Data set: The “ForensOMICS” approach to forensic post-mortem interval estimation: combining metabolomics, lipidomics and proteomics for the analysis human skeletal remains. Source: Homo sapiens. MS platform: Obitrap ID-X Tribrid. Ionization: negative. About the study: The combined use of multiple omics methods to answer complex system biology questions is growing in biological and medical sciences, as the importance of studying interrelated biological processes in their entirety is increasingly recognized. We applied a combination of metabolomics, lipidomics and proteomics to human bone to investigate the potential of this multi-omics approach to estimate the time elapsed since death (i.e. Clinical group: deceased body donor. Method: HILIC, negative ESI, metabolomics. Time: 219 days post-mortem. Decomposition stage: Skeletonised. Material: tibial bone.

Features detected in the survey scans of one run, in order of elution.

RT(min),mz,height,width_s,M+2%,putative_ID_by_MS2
1.80,412.119,2.3e5,8,-,
1.80,656.882,1.6e5,10,-,
1.81,681.242,2.2e6,7,10,
1.81,452.921,4.1e5,11,-,
1.81,522.211,3.3e5,9,-,
1.81,421.224,3.3e5,7,-,
1.81,520.908,3.2e5,10,-,
1.81,504.201,2.7e5,9,-,
1.81,652.292,2.4e5,6,-,
1.81,787.284,1.9e5,5,-,
1.82,532.195,5.0e5,9,9,
1.82,384.933,4.8e5,9,-,
1.82,564.258,2.8e5,9,-,
1.82,588.895,2.7e5,10,-,
1.83,379.154,3.7e5,6,-,
1.83,513.017,2.9e5,7,-,
1.83,468.895,2.5e5,9,-,
1.84,372.180,2.3e5,10,-,
1.84,400.907,1.9e5,9,-,
1.84,447.141,1.9e5,6,-,
1.85,604.869,2.1e5,9,-,
1.85,373.043,2.0e5,9,20,
1.86,536.882,2.2e5,9,-,
1.90,400.094,5.3e5,12,33,C21H19ClNO5-
1.90,373.091,3.9e5,10,-,
1.91,393.170,3.6e5,10,-,
1.92,447.062,2.0e5,9,24,
1.94,1007.646,2.1e5,5,27,
1.95,856.470,3.0e5,8,50,
1.95,740.433,2.7e5,6,-,
1.95,371.064,2.0e5,6,-,
1.96,838.460,4.5e6,9,44,
1.96,848.489,2.4e6,9,16,
1.96,834.485,3.6e5,8,41,
1.96,488.206,3.3e5,6,-,
1.96,844.515,2.4e5,8,-,
1.96,824.445,1.7e5,7,-,
1.97,489.276,6.3e6,6,-,
1.97,865.479,6.2e5,9,22,
1.97,962.465,5.7e5,9,-,
1.97,491.282,4.1e5,6,-,
1.99,800.503,4.3e5,8,-,
1.99,802.500,1.7e5,8,-,
2.00,490.279,2.0e6,6,-,
2.00,754.448,7.9e5,6,12,
2.00,868.424,2.8e5,6,33,
2.00,916.528,2.2e5,6,50,
2.00,771.438,1.9e5,5,-,
2.01,708.442,4.4e5,6,14,
2.01,810.531,3.6e5,9,-,
2.01,407.185,2.4e5,6,-,
2.01,744.419,1.7e5,5,50,
2.02,485.188,6.6e5,5,64,
2.02,786.486,2.1e5,8,-,
2.02,801.506,2.0e5,8,-,
2.04,804.477,2.1e5,5,50,
2.05,734.515,2.2e5,5,-,
2.06,828.521,5.0e6,5,13,
2.06,770.493,3.6e6,5,39,
2.06,780.521,2.8e6,5,23,
2.06,942.497,1.1e6,6,23,
2.06,473.281,1.0e6,5,6,
2.06,894.499,5.9e5,5,67,
2.06,797.511,5.2e5,5,13,
2.06,475.268,3.0e5,7,-,
2.06,615.009,2.0e5,6,-,
2.07,818.492,6.9e6,6,42,
2.07,845.511,9.6e5,6,18,
2.08,511.204,2.6e5,5,78,
2.13,784.508,8.4e6,6,41,C39H71ClN7O7-
2.13,794.537,8.1e6,6,12,C40H72N7O9-
2.13,748.530,7.4e5,6,12,C39H70N7O7-
2.13,908.513,1.4e6,6,22,
2.13,811.527,1.4e6,6,14,
2.13,862.523,4.9e5,5,10,
2.13,367.117,2.3e5,8,-,
2.17,737.504,2.0e5,7,-,
2.18,729.491,2.4e5,6,41,
2.18,853.496,2.1e5,6,16,
2.18,373.043,1.8e5,8,-,
2.19,739.520,5.7e5,6,16,C39H71N4O9-
2.20,419.049,2.6e5,8,19,
2.23,753.535,3.4e5,6,15,
2.23,513.219,2.3e5,5,72,
2.25,895.519,5.6e5,6,-,
2.28,894.515,1.0e6,7,-,
2.28,680.439,3.3e5,6,11,
2.29,375.086,2.1e5,5,7,
2.34,477.360,6.0e5,6,-,
2.39,701.424,2.6e5,5,13,
2.40,447.062,2.0e5,7,22,
2.40,540.328,1.7e5,5,-,LPC 16:0; C24H50NO7P [M+HCOO]-
2.40,655.418,1.7e5,5,-,
2.55,505.424,2.2e5,7,-,
2.55,405.266,1.8e5,9,-,
2.56,416.373,1.9e6,5,3,
2.56,503.182,3.0e5,5,32,
2.58,605.422,4.0e5,8,-,
2.61,581.138,6.3e5,5,34,
2.61,425.362,1.8e5,6,-,
2.62,463.341,4.5e5,7,5,C28H47O5-
2.63,708.470,3.3e5,6,12,
2.63,511.308,2.2e5,10,-,
2.67,641.425,4.6e5,21,-,
2.71,495.313,9.4e5,5,-,C28H47O5S-
2.71,595.467,1.9e5,5,10,
2.71,642.429,1.9e5,20,-,
2.72,505.391,6.2e5,6,4,
2.79,667.463,3.5e5,5,10,
2.81,465.302,1.1e6,5,3,
2.81,475.341,7.4e5,7,7,C29H47O5-
2.81,450.313,4.9e5,20,-,
2.81,379.267,4.5e5,9,-,
2.81,451.319,3.3e5,9,-,
2.81,481.328,2.3e5,8,-,
2.81,575.466,2.1e5,23,-,C36H63O5-
2.81,787.624,1.9e5,5,21,
2.82,355.156,1.4e6,5,2,
2.82,394.261,4.3e5,11,9,
2.83,367.242,6.5e5,9,36,
2.83,508.347,2.6e5,12,-,
2.84,491.357,3.1e6,16,7,
2.84,449.310,1.6e6,37,-,
2.84,503.372,1.8e5,5,-,
2.85,693.478,4.9e5,10,13,
2.85,658.397,3.8e5,14,-,
2.85,368.081,2.7e5,66,9,
2.86,681.478,3.3e5,6,13,
2.87,453.335,2.9e5,6,-,
2.87,453.393,1.7e5,8,-,
2.88,381.172,7.4e5,6,5,
2.88,383.351,3.4e5,6,-,
2.89,616.350,2.8e5,14,-,
2.89,659.399,2.2e5,12,-,
2.90,511.307,1.7e5,5,9,
2.93,605.403,2.1e5,6,11,
2.94,509.328,7.6e5,5,4,
2.94,487.341,3.0e5,6,-,C30H47O5-
2.94,606.438,2.0e5,8,-,
2.95,595.467,3.2e5,9,8,
2.97,655.157,1.9e6,5,41,
2.97,577.481,2.7e5,12,-,C36H65O5-
2.98,645.128,1.9e5,6,72,
3.04,505.424,7.2e5,8,-,C32H57O4-
3.04,453.393,3.0e5,7,-,C28H53O4-
3.09,997.574,2.2e5,5,44,
3.13,507.440,2.9e5,7,-,
3.13,437.268,2.3e5,6,-,
3.16,459.346,3.0e5,7,-,
3.16,590.443,2.8e5,6,8,C32H64NO6S-
3.16,493.334,2.7e5,6,-,
3.16,473.325,2.3e5,6,-,C29H45O5-
3.17,681.478,8.6e5,6,10,C36H65N4O8-
3.17,671.450,4.9e5,6,41,
3.17,795.455,3.7e5,6,19,
3.20,997.554,2.4e5,5,45,
3.20,451.341,1.9e5,7,-,
3.21,355.320,8.6e5,12,3,C22H43O3-
3.22,1007.582,1.1e6,5,23,
3.22,381.335,4.1e5,16,-,
3.22,1023.587,2.1e5,8,86,
3.22,1011.589,1.8e5,5,46,
3.23,575.466,7.9e5,8,-,C36H63O5-
3.23,467.408,1.8e5,11,-,
3.24,707.494,1.0e6,7,-,
3.24,697.465,5.3e5,7,38,
3.24,821.470,4.0e5,7,19,
3.24,616.459,2.6e5,6,-,
3.24,724.484,2.4e5,7,-,
3.25,1145.595,4.4e5,7,61,C54H90ClN6O18-
3.28,1033.601,2.1e5,11,28,
3.28,1172.614,2.1e5,8,27,
3.29,677.431,2.6e5,7,-,
3.30,588.428,1.8e6,6,-,
3.31,685.465,1.6e6,6,38,
3.31,809.470,1.3e6,6,17,
3.31,763.481,4.4e5,5,11,
3.31,734.505,2.4e5,5,13,
3.34,695.494,3.5e6,7,11,C37H67N4O8-
3.34,620.454,2.6e5,11,11,
3.35,1037.606,1.8e5,11,-,
3.38,721.509,7.1e6,6,11,
3.38,481.424,3.4e6,8,7,C30H57O4-
3.38,711.481,1.9e6,6,38,
3.38,383.188,9.4e5,5,-,
3.38,399.346,2.7e5,12,-,
3.38,675.502,2.3e5,6,16,
3.38,557.455,2.2e5,22,-,
3.39,738.500,7.5e5,7,12,
3.39,517.472,1.7e5,6,-,
3.41,835.486,8.2e5,10,-,
3.41,1007.582,4.6e5,6,25,
3.41,479.372,2.5e5,6,-,
3.41,789.497,2.2e5,12,-,
3.41,503.406,1.8e5,8,-,
3.42,517.388,5.3e5,7,12,
3.42,509.455,2.1e5,6,-,
3.44,709.510,3.5e6,6,10,
3.44,699.481,8.3e5,6,35,
3.44,577.412,7.8e5,6,6,
3.45,823.486,6.9e5,6,22,
3.45,435.382,5.0e5,8,5,
3.45,493.294,3.3e5,6,8,
3.45,777.496,2.2e5,5,18,
3.46,411.382,3.9e5,7,-,
3.47,604.459,8.2e5,12,8,
3.49,544.491,1.7e5,7,-,
3.50,729.175,1.7e6,7,49,
3.50,746.165,2.3e5,6,55,
3.50,719.146,2.1e5,6,83,
3.50,456.346,1.7e5,6,-,
3.52,590.443,7.1e6,6,8,C32H64NO6S-
3.52,369.336,6.0e5,18,5,C23H45O3-
3.52,543.487,4.1e5,8,-,C35H63N2O2-
3.52,658.431,3.9e5,7,10,
3.52,507.440,2.7e5,8,-,C32H59O4-
3.53,735.525,3.9e6,7,12,
3.53,725.496,1.6e6,6,43,
3.53,849.501,1.3e6,6,23,
3.53,752.515,7.6e5,6,12,
3.53,803.512,4.8e5,6,12,
3.53,726.419,1.7e5,7,-,
3.54,774.536,2.4e5,7,14,
3.56,623.498,2.2e5,5,9,
3.57,427.232,3.2e6,5,8,
3.57,782.516,2.0e5,8,12,
3.58,417.203,5.3e5,6,36,
3.58,381.227,1.9e5,6,-,
3.60,634.469,1.3e6,6,-,
3.60,495.440,1.8e5,9,-,C31H59O4-
3.66,823.486,4.2e5,5,16,
3.67,709.509,7.4e5,6,9,
3.67,699.480,4.2e5,6,35,
3.68,591.427,7.1e5,9,-,
3.68,961.600,4.1e5,6,24,
3.68,951.571,1.9e5,5,40,
3.68,1011.589,1.8e5,6,48,
3.69,616.459,6.8e5,7,-,
3.73,531.487,2.7e5,7,-,
3.73,641.420,3.5e5,7,-,
3.76,574.448,3.2e6,6,7,
3.76,1149.611,4.2e5,7,36,
3.77,1025.605,1.4e6,7,48,
3.77,1035.634,5.4e5,7,20,
3.77,1052.624,4.5e5,8,-,
3.77,535.471,4.0e5,6,8,
3.81,601.424,2.4e5,8,-,
3.81,713.495,2.1e5,5,33,
3.81,695.494,1.9e5,7,-,
3.83,723.525,5.1e5,5,11,
3.83,837.501,1.8e5,6,22,
3.84,796.531,3.1e5,13,14,
3.85,618.475,5.3e6,7,9,C34H68NO6S-
3.85,686.463,2.9e5,6,13,
3.88,576.341,1.9e5,7,-,
3.89,709.509,4.6e6,6,10,
3.89,699.481,2.5e6,7,36,
3.89,508.354,1.7e6,8,5,
3.89,823.486,1.6e6,6,19,
3.89,777.496,5.7e5,6,12,
3.89,748.520,3.7e5,6,-,
3.89,1073.605,3.5e5,6,48,
3.89,663.502,1.9e5,7,-,
3.90,726.500,1.1e6,8,12,
3.90,1047.862,2.5e5,6,27,
3.90,1083.634,2.2e5,6,25,
3.91,604.459,2.3e5,14,11,
3.92,383.351,2.1e6,17,4,C24H47O3-
3.92,1051.620,3.6e5,14,-,
3.94,725.496,5.0e5,8,-,
3.94,1050.653,2.8e5,8,-,
3.96,1039.621,1.0e6,7,48,
3.96,1035.613,1.0e6,6,26,
3.96,735.525,9.5e5,7,12,
3.96,441.356,3.6e5,6,5,
3.96,849.501,2.9e5,8,25,
3.96,1163.626,2.6e5,8,33,
3.96,1025.586,2.2e5,6,-,
3.96,752.515,2.0e5,7,-,
3.96,1049.649,4.8e5,8,-,
3.96,1061.634,4.1e5,8,28,
3.96,1066.639,3.9e5,8,27,
4.03,655.435,1.9e5,6,-,
4.05,1061.877,3.4e5,7,29,
4.05,437.398,2.2e5,10,-,
4.05,616.459,1.8e5,7,-,
4.08,713.497,6.3e6,8,39,
4.08,837.501,4.1e6,8,18,
4.08,791.512,1.6e6,8,11,
4.08,762.535,9.8e5,8,12,
4.08,767.549,2.7e5,5,-,
4.08,742.546,2.3e5,5,22,
4.08,835.507,2.1e5,8,-,
4.08,1087.621,1.8e5,8,60,
4.08,1097.649,1.8e5,7,20,
4.09,723.525,1.3e7,7,11,
4.09,740.515,3.0e6,8,-,
4.09,677.518,4.6e5,7,14,
4.09,823.450,1.7e5,7,19,
4.13,742.517,3.1e5,10,-,
4.15,817.529,5.2e5,8,13,
4.15,788.551,2.7e5,8,13,
4.15,749.540,3.2e6,8,14,
4.15,739.512,1.5e6,8,-,
4.15,863.517,1.1e6,7,21,
4.15,766.530,6.5e5,8,-,
4.16,463.413,5.3e5,7,-,
4.16,1021.687,4.1e5,7,26,
4.16,1065.636,2.3e5,19,-,
4.18,1011.658,2.3e5,7,51,
4.19,1049.631,2.3e5,7,-,
4.20,1035.613,5.0e5,6,28,
4.20,582.471,2.9e5,7,10,C34H64NO6-
4.20,1053.635,2.2e5,6,47,
4.20,464.417,1.9e5,7,-,
4.21,494.347,1.7e5,6,-,
4.22,820.184,3.6e5,6,55,
4.23,803.194,1.4e6,6,55,
4.23,793.165,2.2e5,6,98,
4.23,1061.629,1.7e5,8,-,
4.27,727.512,4.2e6,7,38,
4.27,810.547,1.9e5,8,-,
4.28,737.541,1.0e7,6,11,C40H73N4O8-
4.28,851.517,3.2e6,7,21,
4.28,754.531,2.3e6,8,-,
4.28,509.455,1.5e6,8,7,C32H61O4-
4.28,805.527,1.2e6,7,13,C41H74N4NaO10-
4.28,776.551,6.7e5,6,15,
4.28,691.533,3.5e5,7,15,
4.28,849.523,1.6e5,7,-,
4.33,755.530,1.2e6,9,8,
4.33,780.546,9.9e5,8,13,
4.34,763.556,4.6e6,7,13,
4.34,588.464,4.9e5,6,8,
4.34,802.567,3.4e5,8,17,
4.34,717.549,1.9e5,7,15,
4.35,753.527,2.2e6,8,-,
4.35,877.533,1.9e6,7,23,
4.35,831.544,7.2e5,7,16,
4.35,439.413,1.7e5,9,-,
4.36,489.429,6.0e5,7,7,
4.39,651.493,2.6e5,7,12,C37H67N2O7-
4.41,397.367,2.3e5,21,-,
4.50,693.468,3.2e5,8,12,
4.56,575.433,6.0e5,6,6,
4.65,505.330,2.5e5,6,7,
4.69,602.480,1.8e5,7,10,
4.73,1079.652,6.6e5,8,75,
4.73,1063.665,5.7e5,7,20,
4.74,1053.636,1.1e6,7,47,
4.74,1177.642,3.5e5,7,32,
4.74,1089.680,3.2e5,8,25,
4.84,1118.720,3.1e5,7,58,
4.84,1082.743,2.1e5,7,24,
4.84,1145.739,1.6e5,7,28,
4.85,777.571,2.6e5,8,-,
4.90,461.362,2.7e5,6,-,
4.90,1127.652,2.0e5,7,79,
4.90,1101.636,3.4e5,7,55,
4.90,439.413,3.1e5,7,-,
4.90,877.533,2.9e5,7,-,
4.90,737.540,2.9e5,6,14,
4.90,1111.665,2.2e5,7,30,
4.90,727.512,1.7e5,6,47,
4.93,763.556,6.9e5,8,15,
4.93,753.527,4.2e5,8,42,
4.93,878.535,1.7e5,7,-,
4.96,637.429,2.4e5,7,10,
4.99,1067.652,1.1e6,9,57,
4.99,1093.667,6.3e5,7,75,
4.99,653.508,6.3e5,7,10,C37H69N2O7-
4.99,1077.681,5.8e5,8,18,
4.99,1103.696,3.5e5,7,28,
4.99,1191.657,3.1e5,9,39,
4.99,719.484,2.3e5,8,-,PG 32:1; C38H73O10P [M-H]-
5.09,707.484,2.6e5,7,-,
5.10,614.480,1.9e5,7,10,
5.14,751.556,1.1e6,8,14,
5.14,891.548,1.1e6,9,24,
5.14,741.528,6.3e5,8,33,
5.14,845.558,5.1e5,9,-,
5.14,865.533,4.7e5,7,20,
5.14,1125.681,2.6e5,9,-,
5.14,744.526,2.1e5,7,-,
5.14,1141.667,2.0e5,7,71,
5.14,819.543,1.9e5,7,-,
5.15,767.543,1.5e6,9,45,
5.15,465.429,4.4e5,9,7,
5.16,777.572,3.0e6,9,13,
5.16,794.562,5.6e5,10,-,
5.16,1117.653,1.9e5,9,-,
5.19,877.212,1.6e6,6,64,
5.19,894.202,4.4e5,6,73,
5.19,867.183,3.1e5,6,97,
5.19,816.582,2.4e5,9,-,
5.22,1115.652,3.4e5,10,-,
5.22,566.477,2.8e5,7,9,C34H64NO5-
5.23,1049.719,5.4e5,7,20,
5.24,1039.690,2.8e5,7,53,
5.26,491.445,6.9e5,8,6,
